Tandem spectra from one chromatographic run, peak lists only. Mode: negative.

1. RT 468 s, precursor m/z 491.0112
msms <- data.frame(mass_to_charge = c(166.9730, 78.9617, 323.0258, 96.9706, 158.9272, 280.0154, 62.9638, 98.9748, 111.0182, 138.9801),
  i = c(9999, 9247, 6528, 1782, 1062, 796, 531, 531, 531, 531))

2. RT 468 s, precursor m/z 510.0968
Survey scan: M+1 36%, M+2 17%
msms <- data.frame(mass_to_charge = c(306.0688, 272.0919, 304.0686, 143.0447, 171.0411, 254.0848, 128.0379, 78.9580, 96.9720, 160.0078),
  i = c(9999, 5497, 5497, 4397, 4397, 4397, 3298, 2198, 2198, 2198))

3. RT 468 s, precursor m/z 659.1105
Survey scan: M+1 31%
msms <- data.frame(mass_to_charge = c(659.1100, 312.0517, 346.0500, 426.0158, 214.0686, 306.0737, 160.0114, 170.0465, 272.0849, 304.0710),
  i = c(9999, 4274, 3264, 1832, 1466, 1099, 733, 733, 733, 733))

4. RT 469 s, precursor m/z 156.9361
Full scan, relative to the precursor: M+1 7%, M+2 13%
msms <- data.frame(mass_to_charge = c(59.0193, 78.9604, 59.0117, 138.9221),
  i = c(9999, 6000, 3999, 3999))

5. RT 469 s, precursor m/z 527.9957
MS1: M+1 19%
msms <- data.frame(mass_to_charge = c(166.9729, 78.9604, 226.9431, 323.0256, 429.9864, 300.0511, 314.0229, 403.9567, 411.9999, 96.9733),
  i = c(9999, 9750, 7724, 6337, 6186, 3117, 3117, 3117, 3117, 2079))

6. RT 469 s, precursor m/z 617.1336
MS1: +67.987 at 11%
msms <- data.frame(mass_to_charge = c(449.1489, 78.9592, 166.9765, 431.1410, 300.0511, 317.0981, 113.0332, 153.0709, 267.1220, 323.0205),
  i = c(9999, 8993, 7782, 7026, 2956, 2218, 1478, 1478, 1478, 1478))

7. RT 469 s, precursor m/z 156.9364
msms <- data.frame(mass_to_charge = c(59.0128, 78.9617, 138.9237, 41.9962, 138.9303),
  i = c(9999, 3940, 1576, 788, 788))

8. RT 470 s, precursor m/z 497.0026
msms <- data.frame(mass_to_charge = c(329.0208, 96.9705, 78.9604, 300.0536, 113.0392, 166.9747, 267.1151, 131.0428, 153.0639, 196.0756),
  i = c(9999, 6865, 4768, 4170, 2065, 2065, 2065, 1651, 1651, 1239))

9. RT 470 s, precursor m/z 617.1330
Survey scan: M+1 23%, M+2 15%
msms <- data.frame(mass_to_charge = c(166.9765, 449.1400, 78.9592, 431.1439, 300.0511, 431.1176, 329.0182, 96.9705, 131.0444, 197.0547),
  i = c(9999, 7494, 6713, 3960, 3730, 2983, 2237, 1492, 1492, 1492))

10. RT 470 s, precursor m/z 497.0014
msms <- data.frame(mass_to_charge = c(329.0260, 290.9669, 78.9605, 96.9706, 166.9766, 185.0572, 300.0585, 197.0607, 196.0167, 198.9926),
  i = c(9999, 5053, 3127, 2905, 2722, 932, 932, 699, 466, 466))

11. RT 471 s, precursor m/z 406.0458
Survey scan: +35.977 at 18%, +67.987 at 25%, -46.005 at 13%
msms <- data.frame(mass_to_charge = c(78.9592, 230.0975, 96.9720, 187.0909, 274.0748, 166.9784, 274.0981, 294.9399, 128.0362, 216.0756),
  i = c(9999, 6855, 3818, 3054, 2291, 1527, 1527, 1527, 763, 763))

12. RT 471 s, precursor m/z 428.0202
msms <- data.frame(mass_to_charge = c(78.9580, 134.0468, 96.9720, 166.9712, 160.9280, 158.9254, 167.9749, 410.0231, 80.9658, 168.9890),
  i = c(9999, 4433, 2661, 1947, 1609, 1315, 1052, 1052, 789, 789))

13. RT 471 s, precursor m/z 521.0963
msms <- data.frame(mass_to_charge = c(96.9706, 290.9693, 259.0226, 254.9455, 261.0755, 306.0834, 78.9580, 272.0848, 304.0611, 306.0662),
  i = c(9999, 7363, 6503, 4814, 4814, 4814, 3610, 3610, 3610, 3610))

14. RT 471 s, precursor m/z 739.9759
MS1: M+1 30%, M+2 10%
msms <- data.frame(mass_to_charge = c(392.9203, 290.9693, 426.0272, 739.9713, 393.9097, 447.9944, 448.0211, 78.9580, 96.9692, 134.0436),
  i = c(9999, 5971, 2834, 1631, 815, 815, 815, 408, 408, 408))

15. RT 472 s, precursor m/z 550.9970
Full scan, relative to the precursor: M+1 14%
msms <- data.frame(mass_to_charge = c(290.9669, 96.9706),
  i = c(9999, 590))

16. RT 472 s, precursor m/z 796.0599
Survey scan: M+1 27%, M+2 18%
msms <- data.frame(mass_to_charge = c(312.9557, 796.0560, 504.0828, 290.9645, 584.0389, 402.9972, 482.0962, 486.0781, 313.9533, 576.9904),
  i = c(9999, 5024, 2400, 532, 530, 426, 426, 426, 319, 319))

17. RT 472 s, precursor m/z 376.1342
msms <- data.frame(mass_to_charge = c(128.0378, 141.0651, 185.0477, 74.0221, 78.9567, 146.0483, 186.0564, 229.0862, 96.9720, 118.0474),
  i = c(9999, 2842, 2273, 1136, 1136, 1136, 1136, 1136, 568, 568))

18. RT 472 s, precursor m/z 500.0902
msms <- data.frame(mass_to_charge = c(78.9580, 166.9766, 96.9706, 226.9475, 300.0610, 307.0749, 308.0681, 309.0776, 332.1096, 394.8696),
  i = c(9999, 5629, 2341, 936, 936, 936, 936, 936, 936, 936))

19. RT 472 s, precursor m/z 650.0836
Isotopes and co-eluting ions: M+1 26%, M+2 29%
msms <- data.frame(mass_to_charge = c(482.0962, 306.0785, 166.9784, 304.0611, 78.9592, 272.0871, 128.0442, 254.0735, 288.0644, 338.0408),
  i = c(9999, 4414, 3181, 1226, 735, 735, 490, 490, 490, 490))

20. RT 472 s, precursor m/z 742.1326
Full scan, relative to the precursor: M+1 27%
msms <- data.frame(mass_to_charge = c(482.1024, 306.0687, 658.0965, 483.0963, 259.0248, 272.0848, 290.9693, 338.0486, 394.9310, 464.0925),
  i = c(9999, 2247, 968, 726, 484, 484, 484, 484, 484, 484))

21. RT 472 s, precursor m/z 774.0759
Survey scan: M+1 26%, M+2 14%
msms <- data.frame(mass_to_charge = c(482.0993, 290.9669, 306.0760),
  i = c(9999, 9154, 571))

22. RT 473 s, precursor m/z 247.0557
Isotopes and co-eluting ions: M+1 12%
msms <- data.frame(mass_to_charge = c(113.0363, 88.0427, 132.0339, 115.0063, 87.0593, 131.0492, 71.0140, 96.0072, 41.9989, 78.9592),
  i = c(9999, 3081, 1505, 1118, 895, 744, 697, 644, 597, 585))

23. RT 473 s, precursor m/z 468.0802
msms <- data.frame(mass_to_charge = c(78.9580, 300.0512, 166.9730, 96.9692, 304.0513, 143.0497, 163.0185, 197.0528, 199.0025, 272.0895),
  i = c(9999, 7006, 6996, 785, 785, 471, 471, 471, 471, 471))

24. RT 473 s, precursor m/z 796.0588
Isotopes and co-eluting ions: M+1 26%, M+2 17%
msms <- data.frame(mass_to_charge = c(312.9433, 796.0520, 504.0891, 482.1086, 584.0356, 505.0834),
  i = c(9999, 4694, 1538, 706, 431, 323))

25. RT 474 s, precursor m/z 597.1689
msms <- data.frame(mass_to_charge = c(444.9423, 597.1653, 323.0257, 450.1085, 290.9669, 384.9865, 78.9605, 297.0310, 329.0235, 339.0750),
  i = c(9999, 7221, 5521, 5366, 3242, 3242, 2432, 2432, 2432, 2432))

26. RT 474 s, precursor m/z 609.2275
msms <- data.frame(mass_to_charge = c(609.2264, 290.9693, 385.9907, 387.9864, 96.9720, 253.0421, 271.0475, 305.0420, 386.9824, 78.9555),
  i = c(9999, 8571, 6001, 6001, 4501, 4501, 4501, 4501, 4501, 3001))

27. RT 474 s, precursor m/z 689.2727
msms <- data.frame(mass_to_charge = c(689.2698, 389.0388, 574.2496, 290.9669, 329.0235, 609.0773, 271.0498, 283.0354, 300.0367, 304.0513),
  i = c(9999, 2441, 2441, 1831, 1221, 1221, 610, 610, 610, 610))

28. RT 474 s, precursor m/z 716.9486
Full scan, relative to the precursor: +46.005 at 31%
msms <- data.frame(mass_to_charge = c(392.9091, 402.9887, 426.0359, 290.9645, 424.9838, 425.0852, 504.9255, 689.2550),
  i = c(9999, 4096, 1348, 558, 558, 372, 372, 372))

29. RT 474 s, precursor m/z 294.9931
msms <- data.frame(mass_to_charge = c(111.0092, 154.9996, 96.9692, 78.9567, 67.0152, 129.0270, 42.9992, 85.0298, 199.0044, 111.0314),
  i = c(9999, 1559, 1084, 737, 553, 553, 369, 369, 369, 360))

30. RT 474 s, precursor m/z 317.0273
msms <- data.frame(mass_to_charge = c(259.0247, 136.9615, 78.9604, 96.9692, 111.0092, 241.0046, 238.8976, 145.0954, 146.0482, 148.9716),
  i = c(9999, 8969, 7616, 1705, 1705, 1705, 1136, 568, 568, 568))

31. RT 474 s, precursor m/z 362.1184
msms <- data.frame(mass_to_charge = c(78.9592, 96.9705, 111.0077, 128.0330, 185.0572, 211.0080, 100.0034, 127.0808, 138.9833, 141.0667),
  i = c(9999, 2090, 1567, 1567, 1567, 1045, 522, 522, 522, 522))

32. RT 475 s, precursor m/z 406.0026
msms <- data.frame(mass_to_charge = c(158.9253, 78.9604, 111.0210, 385.9932, 306.0194, 160.9333, 96.9678, 112.0241, 403.9933, 272.9638),
  i = c(9999, 8232, 3942, 2168, 2074, 1987, 1643, 1643, 1643, 1315))

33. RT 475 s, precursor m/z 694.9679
msms <- data.frame(mass_to_charge = c(402.9970, 620.0461, 305.0271, 403.9990, 533.0181),
  i = c(9999, 1121, 352, 352, 352))

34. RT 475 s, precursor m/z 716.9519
msms <- data.frame(mass_to_charge = c(402.9857, 392.9145, 424.9691, 620.0251, 620.0461, 290.9595, 294.9470, 404.0103, 426.0096, 384.9752),
  i = c(9999, 8461, 1189, 1189, 1189, 792, 792, 792, 792, 396))

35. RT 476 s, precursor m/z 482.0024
msms <- data.frame(mass_to_charge = c(306.0735, 272.0917, 143.0479, 304.0610, 254.0734, 160.0077, 128.0346, 179.0436, 445.9445, 210.0864),
  i = c(9999, 4921, 3769, 3073, 2761, 2422, 2412, 1958, 1764, 1462))

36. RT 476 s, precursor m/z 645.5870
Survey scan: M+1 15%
msms <- data.frame(mass_to_charge = c(306.0735, 272.0894, 304.0610, 384.9835, 645.5797, 143.0496, 111.0196, 134.0484, 160.0077, 177.0319),
  i = c(9999, 9281, 8744, 7167, 4523, 4013, 3435, 3388, 2597, 2436))

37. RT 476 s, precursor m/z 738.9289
msms <- data.frame(mass_to_charge = c(738.9279, 402.9942, 414.9027, 526.9207, 392.9173, 526.9432, 494.8565, 494.8846, 111.0196, 312.9456),
  i = c(9999, 5292, 3506, 2680, 1907, 1804, 1443, 1083, 721, 721))

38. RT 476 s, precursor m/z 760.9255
msms <- data.frame(mass_to_charge = c(760.9144, 516.8350, 516.8638, 414.8942, 541.0481, 290.9668, 312.9456, 392.9090, 426.0126, 494.8596),
  i = c(9999, 1103, 1103, 735, 735, 368, 368, 368, 368, 368))

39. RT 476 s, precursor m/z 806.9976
msms <- data.frame(mass_to_charge = c(402.9914, 482.9633, 806.9914),
  i = c(9999, 760, 572))

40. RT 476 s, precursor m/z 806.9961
msms <- data.frame(mass_to_charge = c(402.9914, 806.9954, 482.9510),
  i = c(9999, 620, 481))

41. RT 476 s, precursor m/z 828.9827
msms <- data.frame(mass_to_charge = c(402.9886, 504.9442, 406.9671, 482.9633, 505.9362),
  i = c(9999, 7812, 486, 486, 365))

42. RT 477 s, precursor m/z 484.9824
msms <- data.frame(mass_to_charge = c(158.9234, 111.0210, 78.9591, 272.9568, 384.9778, 402.9883, 305.0147, 323.0254, 424.9718, 290.9618),
  i = c(9999, 5380, 4777, 3076, 2282, 1500, 1296, 1129, 1063, 640))

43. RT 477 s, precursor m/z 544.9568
msms <- data.frame(mass_to_charge = c(424.9747, 300.8620, 323.0305, 410.9707, 447.9940, 446.9536, 78.9604, 312.9504, 426.0268, 446.9299),
  i = c(9999, 7040, 5639, 3022, 1993, 1776, 1651, 1651, 1651, 1308))

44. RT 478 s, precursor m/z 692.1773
msms <- data.frame(mass_to_charge = c(387.1036, 385.0798, 435.1178, 433.1007, 612.2191, 353.1088, 674.1395, 335.1017, 402.9742, 563.0943),
  i = c(9999, 9717, 9578, 7537, 6620, 4578, 3734, 2958, 2958, 2958))

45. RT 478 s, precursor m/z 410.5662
msms <- data.frame(mass_to_charge = c(78.9579, 134.0499, 312.9554, 96.9677, 158.9269, 211.0038, 408.0021, 176.9326, 339.0720, 395.0925),
  i = c(9999, 5995, 4355, 1852, 1852, 1482, 1482, 1111, 1111, 1111))

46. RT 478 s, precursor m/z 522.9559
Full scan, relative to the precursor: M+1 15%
msms <- data.frame(mass_to_charge = c(424.9746, 402.9939, 323.0254, 158.9269, 312.9479, 78.9591, 305.0146, 111.0209, 128.0345, 275.0826),
  i = c(9999, 8505, 3564, 2842, 1787, 1604, 1066, 853, 853, 853))

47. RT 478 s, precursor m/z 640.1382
msms <- data.frame(mass_to_charge = c(402.9967, 261.1274, 96.9732, 323.0254, 402.9770, 111.0165, 294.9372, 300.0485, 312.9529, 323.0355),
  i = c(9999, 4316, 2878, 2878, 2878, 1439, 1439, 1439, 1439, 1439))

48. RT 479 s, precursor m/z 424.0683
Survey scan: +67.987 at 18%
msms <- data.frame(mass_to_charge = c(96.9691, 78.9604, 312.9529, 176.9326, 211.0017, 381.9730, 138.9783, 323.0203, 143.0445, 168.9906),
  i = c(9999, 5112, 4387, 2286, 1455, 1455, 1164, 1164, 873, 873))

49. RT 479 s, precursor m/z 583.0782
msms <- data.frame(mass_to_charge = c(323.0254, 290.9641, 96.9691, 546.8909, 259.0223, 306.0732, 78.9591, 324.0312, 158.9269, 168.9925),
  i = c(9999, 4899, 997, 997, 798, 798, 598, 598, 399, 399))

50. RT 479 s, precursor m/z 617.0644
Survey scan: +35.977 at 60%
msms <- data.frame(mass_to_charge = c(176.9420, 393.9957, 399.9926, 290.9713, 377.9931, 158.9234, 279.0377, 290.9521, 323.0254, 395.9980),
  i = c(9999, 3684, 3684, 2210, 2210, 1473, 1473, 1473, 1473, 1473))

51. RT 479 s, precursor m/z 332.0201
msms <- data.frame(mass_to_charge = c(96.9733, 78.9567, 128.0378, 185.0553, 138.9784, 74.0245, 141.0668, 254.0377, 288.0333, 41.9998),
  i = c(9999, 8193, 6220, 3510, 2810, 1405, 1405, 1405, 1405, 702))

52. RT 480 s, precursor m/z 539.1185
msms <- data.frame(mass_to_charge = c(363.0988, 408.0139, 311.1016, 272.9570, 158.9324, 328.0378, 426.0185, 78.9604, 128.0362, 171.0777),
  i = c(9999, 4951, 4751, 4118, 3488, 3488, 3488, 2790, 2790, 2790))

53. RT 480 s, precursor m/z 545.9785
msms <- data.frame(mass_to_charge = c(426.0156, 448.0062, 346.0499, 384.9781, 312.9407, 402.9915, 425.9808, 503.0138, 158.9253, 176.9328),
  i = c(9999, 7704, 5161, 3369, 3261, 2007, 2007, 2007, 1505, 1505))

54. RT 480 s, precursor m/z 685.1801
msms <- data.frame(mass_to_charge = c(685.1808, 338.0485, 306.0785, 272.0894, 565.1372, 402.9886, 346.1205, 380.1082, 304.0586, 226.0867),
  i = c(9999, 4814, 4170, 3388, 2873, 2722, 2614, 1637, 1137, 753))

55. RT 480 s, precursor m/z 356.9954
msms <- data.frame(mass_to_charge = c(96.9678, 78.9580, 259.0203, 199.0025, 128.0410, 168.9926, 138.9801),
  i = c(9999, 2524, 2048, 578, 467, 467, 373))

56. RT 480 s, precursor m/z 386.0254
msms <- data.frame(mass_to_charge = c(96.9706, 78.9592, 59.0160, 160.0060, 259.0135, 259.0316, 272.9616, 273.9515, 111.0122, 126.0549),
  i = c(9999, 6987, 1505, 1505, 1505, 1505, 1505, 1505, 752, 752))

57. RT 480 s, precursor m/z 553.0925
msms <- data.frame(mass_to_charge = c(253.0510, 271.0590, 128.0331, 272.9477, 435.1182, 96.9706, 158.9200, 197.0508, 197.0627, 215.0729),
  i = c(9999, 9999, 6664, 6664, 6664, 3332, 3332, 3332, 3332, 3332))

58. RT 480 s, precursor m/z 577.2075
msms <- data.frame(mass_to_charge = c(402.9971, 176.9384, 323.0232, 533.0248, 78.9580, 96.9706, 305.0174, 111.0181, 158.9218, 323.0459),
  i = c(9999, 3432, 2763, 2302, 1842, 1842, 1842, 1382, 1382, 1382))

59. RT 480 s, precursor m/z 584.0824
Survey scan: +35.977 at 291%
msms <- data.frame(mass_to_charge = c(78.9567, 323.0181, 324.0316, 402.9943, 403.9935, 406.0182, 111.0196, 112.0182, 128.0331, 176.9403),
  i = c(9999, 9999, 9999, 9999, 9999, 9999, 5000, 5000, 5000, 5000))

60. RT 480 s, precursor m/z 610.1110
msms <- data.frame(mass_to_charge = c(610.1111, 271.0590, 253.0443, 306.0760, 305.0444, 338.0433, 272.0848, 225.0505, 304.0684, 337.0107),
  i = c(9999, 5815, 5620, 3701, 3496, 2878, 2159, 1528, 1345, 1188))

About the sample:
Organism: Homo sapiens
Acquired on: ABI Sciex 6600 TripleTOF
Study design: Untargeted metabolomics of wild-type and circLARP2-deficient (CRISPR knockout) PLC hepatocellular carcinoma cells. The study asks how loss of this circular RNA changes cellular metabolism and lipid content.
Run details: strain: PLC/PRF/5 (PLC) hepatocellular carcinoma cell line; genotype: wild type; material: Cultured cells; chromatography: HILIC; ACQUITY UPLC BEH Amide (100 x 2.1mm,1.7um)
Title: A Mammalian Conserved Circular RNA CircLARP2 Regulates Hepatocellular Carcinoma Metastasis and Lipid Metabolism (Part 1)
